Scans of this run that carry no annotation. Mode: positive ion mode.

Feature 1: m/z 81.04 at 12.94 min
MZ: 53.998; 54.034
Abundance: 29; 100

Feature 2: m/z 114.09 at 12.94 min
MZ: 72.045; 86.060; 86.071; 104.081; 114.091
Abundance: 4; 16; 50; 8; 100

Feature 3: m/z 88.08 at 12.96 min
MZ: 52.966; 70.065; 71.069
Abundance: 3; 100; 3

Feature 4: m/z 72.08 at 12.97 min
MZ: 55.054; 57.057; 57.647; 63.523; 68.240; 72.081
Abundance: 29; 16; 1; 1; 1; 100

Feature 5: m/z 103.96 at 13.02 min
MZ: 58.065; 58.961; 62.982; 86.060; 98.884
Abundance: 100; 2; 48; 3; 3

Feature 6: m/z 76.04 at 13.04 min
MZ: 51.905; 56.919; 58.065; 59.073; 59.805; 62.187; 70.149; 76.039
Abundance: 5; 5; 100; 55; 5; 5; 7; 7

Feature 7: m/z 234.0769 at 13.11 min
MZ: 55.055; 62.929; 84.081; 100.107; 112.074; 144.992; 169.872; 173.079; 187.883; 197.879; 210.899; 214.028; 217.108; 234.077
Abundance: 3; 41; 4; 3; 5; 30; 3; 5; 100; 3; 45; 3; 10; 38

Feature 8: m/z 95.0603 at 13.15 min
MZ: 53.998; 54.034; 68.050; 95.060
Abundance: 88; 54; 22; 100

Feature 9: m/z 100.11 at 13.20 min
MZ: 55.055; 72.081; 82.065; 83.085; 100.113
Abundance: 69; 17; 10; 19; 100

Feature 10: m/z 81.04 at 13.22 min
MZ: 53.998; 54.034; 79.093
Abundance: 28; 100; 4

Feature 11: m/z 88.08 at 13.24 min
MZ: 51.897; 67.092; 70.065; 71.049
Abundance: 2; 3; 100; 5

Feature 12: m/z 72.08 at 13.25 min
MZ: 52.398; 55.054; 57.057; 70.066; 72.081
Abundance: 1; 31; 17; 2; 100

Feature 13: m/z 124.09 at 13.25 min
MZ: 56.050; 68.076; 83.060; 96.044; 124.087
Abundance: 7; 6; 34; 27; 100

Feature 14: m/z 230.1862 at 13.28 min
MZ: 52.028; 72.966; 100.075; 188.103; 230.187
Abundance: 5; 7; 100; 11; 91

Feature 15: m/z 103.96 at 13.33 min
MZ: 57.034; 58.066; 62.061; 62.982; 68.951; 75.001
Abundance: 3; 100; 3; 48; 3; 3

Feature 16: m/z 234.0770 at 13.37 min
MZ: 62.929; 144.993; 155.071; 169.872; 173.082; 187.883; 210.899; 217.108; 234.078
Abundance: 46; 28; 5; 6; 6; 100; 48; 17; 28

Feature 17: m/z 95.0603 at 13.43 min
MZ: 53.998; 54.034; 68.050; 95.060
Abundance: 92; 56; 18; 100

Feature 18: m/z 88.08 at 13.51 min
MZ: 70.065; 74.875; 84.887
Abundance: 100; 3; 3

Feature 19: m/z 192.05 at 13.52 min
MZ: 56.050; 74.065; 82.029; 84.044; 85.029; 98.131; 102.055; 110.024; 128.034; 130.050; 156.030; 174.040
Abundance: 10; 6; 44; 100; 6; 5; 11; 8; 22; 10; 10; 11

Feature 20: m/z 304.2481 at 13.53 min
MZ: 53.002; 55.054; 69.070; 71.049; 83.085; 111.116; 199.168
Abundance: 6; 11; 77; 3; 3; 100; 13

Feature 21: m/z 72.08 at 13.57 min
MZ: 55.054; 55.829; 56.976; 57.057; 60.200; 63.202; 72.081
Abundance: 28; 1; 1; 17; 1; 1; 100

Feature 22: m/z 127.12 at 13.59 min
MZ: 58.066; 84.081; 94.042
Abundance: 8; 100; 29

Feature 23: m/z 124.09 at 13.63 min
MZ: 53.000; 56.049; 57.980; 83.061; 96.044; 124.087
Abundance: 5; 6; 6; 13; 9; 100

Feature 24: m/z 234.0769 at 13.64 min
MZ: 55.055; 62.929; 87.882; 91.909; 102.073; 144.993; 146.899; 155.071; 155.884; 183.907; 187.883; 210.899; 217.108; 234.077
Abundance: 4; 37; 4; 4; 5; 46; 4; 4; 5; 5; 100; 49; 19; 37

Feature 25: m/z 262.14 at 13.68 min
MZ: 52.960; 70.029; 70.066; 74.024; 84.081; 129.102; 130.087; 147.112; 153.105; 244.132; 245.112; 262.141
Abundance: 4; 5; 6; 10; 100; 9; 10; 7; 5; 9; 10; 33

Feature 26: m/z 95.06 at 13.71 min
MZ: 53.998; 54.034; 67.081; 68.050; 95.060
Abundance: 100; 44; 4; 11; 87

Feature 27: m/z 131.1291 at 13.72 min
MZ: 60.056; 62.929; 72.081; 97.076; 107.951; 114.103; 131.128
Abundance: 26; 8; 100; 5; 6; 23; 9

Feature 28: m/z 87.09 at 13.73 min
MZ: 53.039; 58.066; 70.065; 87.092
Abundance: 16; 4; 100; 16

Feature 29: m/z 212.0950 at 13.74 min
MZ: 53.003; 58.065; 59.049; 70.065; 72.081; 88.075; 90.091; 123.011; 141.021; 168.068; 212.096
Abundance: 3; 18; 2; 1; 12; 4; 8; 14; 1; 4; 100

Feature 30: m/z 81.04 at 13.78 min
MZ: 53.998; 54.034; 66.014
Abundance: 27; 100; 4

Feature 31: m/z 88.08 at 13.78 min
MZ: 53.039; 70.065; 71.049; 71.069
Abundance: 3; 100; 5; 4

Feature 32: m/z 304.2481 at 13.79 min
MZ: 53.002; 55.054; 69.070; 83.085; 111.116; 199.169
Abundance: 5; 14; 79; 3; 100; 14

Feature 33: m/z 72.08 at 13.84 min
MZ: 50.866; 55.054; 56.050; 57.057; 65.995; 72.081
Abundance: 1; 30; 1; 17; 1; 100

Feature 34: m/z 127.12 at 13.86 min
MZ: 58.066; 70.063; 84.081; 94.042
Abundance: 9; 5; 100; 32

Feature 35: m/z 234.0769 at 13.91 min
MZ: 60.034; 62.929; 92.924; 111.044; 113.041; 144.993; 187.883; 210.899; 217.108; 234.078
Abundance: 3; 34; 3; 4; 3; 25; 100; 43; 6; 20

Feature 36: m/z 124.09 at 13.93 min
MZ: 80.050; 83.061; 96.044; 124.087
Abundance: 8; 17; 11; 100

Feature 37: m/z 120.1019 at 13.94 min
MZ: 56.050; 57.070; 58.066; 58.906; 59.049; 60.045; 74.060; 74.923; 84.081; 84.879; 102.091; 120.101
Abundance: 20; 3; 25; 2; 6; 3; 5; 2; 58; 3; 100; 53

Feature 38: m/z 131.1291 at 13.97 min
MZ: 60.056; 62.929; 72.081; 97.076; 107.951; 114.103; 131.129
Abundance: 25; 7; 100; 7; 7; 21; 13

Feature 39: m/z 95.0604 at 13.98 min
MZ: 53.998; 54.034; 68.050; 95.060
Abundance: 82; 38; 18; 100

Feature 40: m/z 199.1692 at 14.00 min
MZ: 53.002; 55.054; 69.070; 71.049; 83.085; 111.117; 156.063; 158.155; 171.088; 181.071
Abundance: 8; 17; 100; 2; 2; 67; 3; 3; 3; 2

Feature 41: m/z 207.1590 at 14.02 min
MZ: 55.055; 57.070; 63.066; 83.085; 89.060; 101.096; 124.087; 133.086; 143.055; 151.098; 165.113
Abundance: 14; 56; 5; 7; 100; 37; 7; 26; 6; 8; 13

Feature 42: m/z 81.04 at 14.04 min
MZ: 53.998; 54.034
Abundance: 24; 100

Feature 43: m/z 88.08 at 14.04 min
MZ: 70.065; 71.049; 71.069
Abundance: 100; 3; 3

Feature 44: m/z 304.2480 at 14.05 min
MZ: 53.002; 55.054; 69.070; 83.086; 111.116; 199.169
Abundance: 6; 11; 81; 2; 100; 12

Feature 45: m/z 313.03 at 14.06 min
MZ: 56.965; 71.952; 84.960; 98.984; 102.054; 126.828; 133.018; 143.002; 150.095; 161.011; 177.009; 205.002; 267.002; 296.246
Abundance: 100; 13; 8; 39; 7; 6; 7; 10; 6; 36; 9; 12; 12; 7

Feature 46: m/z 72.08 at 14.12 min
MZ: 53.039; 55.054; 57.057; 57.164; 59.133; 60.562; 72.081
Abundance: 2; 37; 22; 2; 2; 1; 100

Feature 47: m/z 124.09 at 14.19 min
MZ: 83.060; 96.044; 101.112; 109.943; 124.087
Abundance: 31; 29; 8; 7; 100

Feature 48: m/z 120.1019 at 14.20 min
MZ: 53.003; 56.050; 58.065; 59.049; 60.045; 67.054; 74.060; 84.081; 102.091; 120.101
Abundance: 3; 16; 23; 6; 3; 3; 3; 65; 100; 42

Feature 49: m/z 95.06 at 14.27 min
MZ: 53.998; 54.034; 55.892; 68.050; 95.060
Abundance: 100; 46; 4; 6; 51

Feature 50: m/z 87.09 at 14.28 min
MZ: 53.039; 58.066; 70.065; 87.092
Abundance: 14; 4; 100; 24

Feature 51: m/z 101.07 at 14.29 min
MZ: 59.061; 60.045; 91.002; 101.071
Abundance: 100; 11; 2; 4

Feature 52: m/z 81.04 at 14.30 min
MZ: 53.998; 54.034; 62.935
Abundance: 30; 100; 4

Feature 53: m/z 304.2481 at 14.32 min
MZ: 53.002; 55.054; 69.070; 71.049; 83.085; 111.116; 199.169
Abundance: 6; 10; 69; 2; 3; 100; 14

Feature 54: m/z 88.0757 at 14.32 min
MZ: 53.039; 60.081; 70.065; 71.069; 88.075
Abundance: 1; 2; 55; 2; 100

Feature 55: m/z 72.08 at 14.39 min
MZ: 55.055; 56.050; 57.057; 66.024; 72.081
Abundance: 39; 2; 19; 2; 100

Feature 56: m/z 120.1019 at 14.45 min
MZ: 53.002; 56.050; 58.066; 60.044; 61.894; 72.939; 74.060; 79.021; 84.081; 84.913; 87.030; 102.091; 104.997; 120.101
Abundance: 6; 20; 32; 4; 3; 4; 9; 4; 55; 4; 4; 100; 4; 53

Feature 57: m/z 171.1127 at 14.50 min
MZ: 55.055; 57.057; 72.045; 83.086; 84.080; 89.071; 108.080; 125.108; 171.113
Abundance: 7; 11; 19; 3; 7; 14; 11; 100; 72

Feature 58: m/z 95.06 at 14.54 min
MZ: 53.998; 54.034; 68.050; 95.060
Abundance: 68; 37; 16; 100

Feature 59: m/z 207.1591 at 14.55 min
MZ: 51.928; 55.055; 57.070; 63.917; 73.065; 78.008; 89.060; 101.096; 126.166; 133.086; 151.096
Abundance: 4; 8; 40; 5; 5; 4; 100; 22; 5; 8; 11

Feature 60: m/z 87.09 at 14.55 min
MZ: 53.039; 58.066; 70.065; 87.092
Abundance: 8; 5; 100; 18

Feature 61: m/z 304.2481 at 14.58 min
MZ: 53.002; 55.054; 69.070; 83.086; 111.116; 199.168
Abundance: 6; 11; 71; 3; 100; 13

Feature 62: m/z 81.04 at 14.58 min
MZ: 53.998; 54.034
Abundance: 28; 100

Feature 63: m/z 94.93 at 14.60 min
MZ: 53.998; 54.034; 68.050; 94.929
Abundance: 100; 63; 26; 13

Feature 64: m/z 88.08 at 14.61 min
MZ: 60.081; 70.065; 71.049
Abundance: 3; 100; 4

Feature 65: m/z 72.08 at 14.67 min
MZ: 55.055; 57.057; 67.133; 67.701; 72.081
Abundance: 36; 16; 1; 1; 100

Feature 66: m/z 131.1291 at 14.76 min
MZ: 60.056; 62.929; 72.080; 89.940; 97.076; 107.951; 114.103; 131.129
Abundance: 26; 6; 100; 3; 5; 3; 15; 10

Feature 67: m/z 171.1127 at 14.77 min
MZ: 55.054; 57.057; 72.044; 83.086; 84.081; 89.071; 94.042; 100.113; 108.081; 111.092; 125.108; 171.113
Abundance: 8; 9; 22; 4; 10; 9; 4; 3; 9; 2; 100; 85

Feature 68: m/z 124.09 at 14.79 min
MZ: 80.049; 83.060; 96.044; 124.087
Abundance: 8; 14; 14; 100

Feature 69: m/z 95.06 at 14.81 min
MZ: 53.998; 54.034; 68.050; 95.060
Abundance: 94; 41; 21; 100

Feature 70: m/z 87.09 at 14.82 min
MZ: 53.039; 58.066; 70.065; 87.092
Abundance: 6; 3; 100; 14

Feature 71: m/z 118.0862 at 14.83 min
MZ: 55.054; 58.066; 59.073; 72.081; 82.065; 100.075; 118.086
Abundance: 16; 28; 5; 16; 6; 23; 100

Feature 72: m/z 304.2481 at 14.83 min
MZ: 53.002; 55.054; 69.070; 83.085; 111.116; 199.168
Abundance: 5; 10; 68; 3; 100; 11

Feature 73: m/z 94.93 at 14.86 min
MZ: 53.998; 54.034; 68.050; 94.929
Abundance: 100; 46; 21; 98

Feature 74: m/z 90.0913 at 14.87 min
MZ: 70.065; 72.081; 90.091
Abundance: 11; 100; 55

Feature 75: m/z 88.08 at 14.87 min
MZ: 53.003; 53.039; 53.900; 70.065; 70.941; 71.049
Abundance: 2; 4; 3; 100; 3; 3

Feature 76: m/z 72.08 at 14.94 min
MZ: 54.975; 55.055; 55.944; 57.057; 59.902; 72.081
Abundance: 1; 29; 1; 17; 1; 100

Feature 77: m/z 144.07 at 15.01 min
MZ: 55.055; 58.066; 70.065; 72.081; 84.081; 98.060; 98.097; 118.839; 127.988; 144.067
Abundance: 41; 40; 73; 100; 77; 53; 77; 43; 40; 94

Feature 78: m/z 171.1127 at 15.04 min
MZ: 55.054; 56.050; 57.058; 68.050; 72.044; 72.080; 83.086; 84.081; 89.071; 94.042; 108.080; 111.092; 125.107; 171.113
Abundance: 12; 3; 8; 3; 29; 5; 5; 6; 14; 4; 6; 3; 100; 86

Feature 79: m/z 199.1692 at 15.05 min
MZ: 53.002; 55.054; 69.070; 83.085; 111.116; 171.088; 181.071
Abundance: 8; 15; 100; 3; 77; 3; 2

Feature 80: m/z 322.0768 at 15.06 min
MZ: 56.050; 67.018; 68.997; 84.044; 85.029; 130.050; 166.051; 174.040; 176.034; 194.045; 212.055; 222.039; 240.049; 258.062
Abundance: 41; 10; 22; 100; 18; 27; 11; 21; 19; 51; 42; 10; 31; 29

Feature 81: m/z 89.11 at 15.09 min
MZ: 55.054; 72.045; 72.081
Abundance: 15; 22; 100

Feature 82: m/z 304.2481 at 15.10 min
MZ: 53.002; 55.054; 69.070; 83.085; 111.116; 199.168
Abundance: 6; 12; 84; 4; 100; 10

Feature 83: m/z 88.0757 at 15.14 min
MZ: 53.039; 70.065; 71.069; 88.075
Abundance: 2; 46; 3; 100

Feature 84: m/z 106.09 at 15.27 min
MZ: 70.065; 76.888; 88.075; 106.087
Abundance: 100; 5; 90; 84

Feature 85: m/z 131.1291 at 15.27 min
MZ: 60.056; 62.929; 72.081; 97.077; 107.951; 114.102; 131.129
Abundance: 24; 5; 100; 5; 6; 19; 12

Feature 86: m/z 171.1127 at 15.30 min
MZ: 55.054; 57.057; 72.045; 72.081; 83.086; 84.081; 89.071; 97.960; 108.080; 111.092; 125.108; 130.159; 154.087; 171.113
Abundance: 14; 10; 29; 4; 3; 12; 10; 3; 11; 9; 100; 4; 4; 79

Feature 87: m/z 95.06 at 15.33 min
MZ: 53.998; 54.034; 68.050; 90.120; 95.060
Abundance: 72; 44; 11; 4; 100

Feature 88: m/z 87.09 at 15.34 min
MZ: 53.039; 58.066; 70.065; 87.092
Abundance: 13; 3; 100; 17

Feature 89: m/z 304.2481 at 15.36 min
MZ: 53.002; 55.054; 69.070; 83.085; 111.116; 199.168
Abundance: 5; 13; 78; 3; 100; 12

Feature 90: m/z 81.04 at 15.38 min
MZ: 53.998; 54.034; 71.066
Abundance: 15; 100; 5

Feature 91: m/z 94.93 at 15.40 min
MZ: 53.998; 54.034; 68.050; 94.929
Abundance: 32; 17; 4; 100

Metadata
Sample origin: Homo sapiens
MS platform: Q Exactive
Preparation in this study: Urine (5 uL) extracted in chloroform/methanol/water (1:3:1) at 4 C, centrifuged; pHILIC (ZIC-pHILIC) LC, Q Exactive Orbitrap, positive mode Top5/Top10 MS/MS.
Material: urine
Extract: chloroform/methanol/water (1:3:1)
Method: pHILIC, Q Exactive, positive mode MS/MS
Clinical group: resistant hypertension patients
Smoking: NonSmoker
Data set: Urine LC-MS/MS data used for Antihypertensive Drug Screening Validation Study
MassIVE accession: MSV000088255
